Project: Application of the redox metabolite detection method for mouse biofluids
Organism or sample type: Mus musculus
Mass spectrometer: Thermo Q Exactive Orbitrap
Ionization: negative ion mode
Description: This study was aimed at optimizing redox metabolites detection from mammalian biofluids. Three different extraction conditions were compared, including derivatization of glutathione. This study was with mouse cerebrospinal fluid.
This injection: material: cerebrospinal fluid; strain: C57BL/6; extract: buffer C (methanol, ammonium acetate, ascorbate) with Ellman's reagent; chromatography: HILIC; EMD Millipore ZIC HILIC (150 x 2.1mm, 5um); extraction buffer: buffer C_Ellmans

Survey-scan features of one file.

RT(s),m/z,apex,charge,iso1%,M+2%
715,154.015,1.3e6,-,-,-
718,191.020,1.6e6,1,6,1
726,94.981,2.3e6,-,-,-
726,213.982,2.2e6,1,9,5
731,197.987,4.6e7,1,7,5
731,153.997,6.1e6,1,6,5
734,394.966,6.4e6,1,16,8
757,394.966,4.4e7,1,16,8
757,175.025,3.3e7,1,7,1
757,153.997,3.9e6,1,5,5
757,306.986,3.7e6,1,13,9
757,257.982,2.0e6,-,-,-
768,175.025,4.5e7,1,7,1
768,394.966,4.0e7,1,17,8
768,153.997,3.8e6,1,5,4
768,306.986,3.4e6,1,12,8
768,94.981,2.1e6,-,-,-
768,257.982,1.9e6,1,12,25
768,115.004,1.4e6,-,-,-
770,198.005,4.8e6,-,-,-
783,394.966,3.2e7,1,16,8
783,306.986,2.4e6,1,13,9
783,94.981,2.2e6,-,-,-
783,257.982,1.2e6,1,13,-
788,394.966,5.1e7,1,17,8
788,306.986,4.5e6,1,11,9
788,153.997,4.0e6,-,-,-
788,257.982,2.4e6,1,13,26
801,394.965,1.4e7,1,15,8
810,394.966,1.3e8,1,16,8
810,175.025,3.9e7,1,6,1
810,306.986,1.2e7,1,12,10
810,153.997,9.1e6,1,6,4
810,257.982,7.9e6,1,13,25
810,197.987,5.2e6,1,8,4
810,169.992,1.7e6,-,-,-
810,570.999,1.2e6,1,25,-
810,152.989,1.2e6,-,-,-
810,115.004,1.2e6,-,-,-
817,394.965,3.6e7,1,17,8
817,306.985,2.9e6,1,11,9
817,257.981,1.3e6,1,12,8
825,394.966,6.7e7,1,16,8
825,175.025,2.1e7,1,7,1
825,306.986,6.2e6,1,12,9
825,153.997,5.2e6,1,5,4
825,257.982,3.3e6,1,14,28
842,94.981,2.1e6,-,-,-
852,94.981,2.0e6,-,-,-
858,175.025,7.0e6,-,-,-
873,94.981,1.9e6,-,-,-
879,213.982,1.5e6,1,8,-
884,153.997,1.8e6,1,7,-
885,410.960,7.5e6,1,16,8
888,394.966,2.0e7,1,17,8
888,306.985,1.6e6,1,12,9
895,94.981,2.0e6,-,-,-
905,175.025,7.7e6,-,-,-
911,153.997,2.3e6,1,6,4
913,394.967,3.6e7,1,16,8
913,306.986,2.7e6,1,13,1
913,257.982,1.3e6,1,11,27
913,790.944,1.2e6,1,35,-
926,94.981,1.9e6,-,-,-
979,94.981,1.7e6,-,-,-
1005,94.981,1.8e6,-,-,-
1006,394.966,1.7e7,1,16,8
1009,94.981,1.8e6,-,-,-
1027,94.981,1.8e6,-,-,-
1047,94.981,1.7e6,-,-,-
1091,394.965,1.1e7,1,16,8
1149,100.986,1.7e6,-,-,-
1162,100.986,5.9e6,-,-,-
1162,94.981,1.5e6,-,-,-
1177,347.887,1.5e6,-,-,-
1178,100.986,7.6e6,1,1,1
1178,94.981,1.4e6,-,-,-
1180,228.932,1.3e7,1,2,1
1180,188.940,1.0e7,1,2,-
1180,162.960,9.1e6,1,1,-
1180,122.968,8.6e6,1,1,-
1180,140.978,6.3e6,-,-,-
1180,334.897,5.6e6,1,4,-
1180,400.869,5.5e6,1,5,2
1180,206.950,5.0e6,1,2,2
1180,294.904,4.9e6,1,3,2
1180,440.861,2.3e6,1,6,-
1180,312.915,1.7e6,-,-,-
1180,268.925,1.5e6,1,3,-
1180,367.883,1.4e6,-,-,-
1180,166.958,1.3e6,1,3,-
1180,506.833,1.2e6,1,7,5
1180,612.800,1.2e6,-,-,-
1184,184.968,2.3e6,-,-,-
1196,94.981,1.4e6,-,-,-
1231,94.981,1.3e6,1,3,-
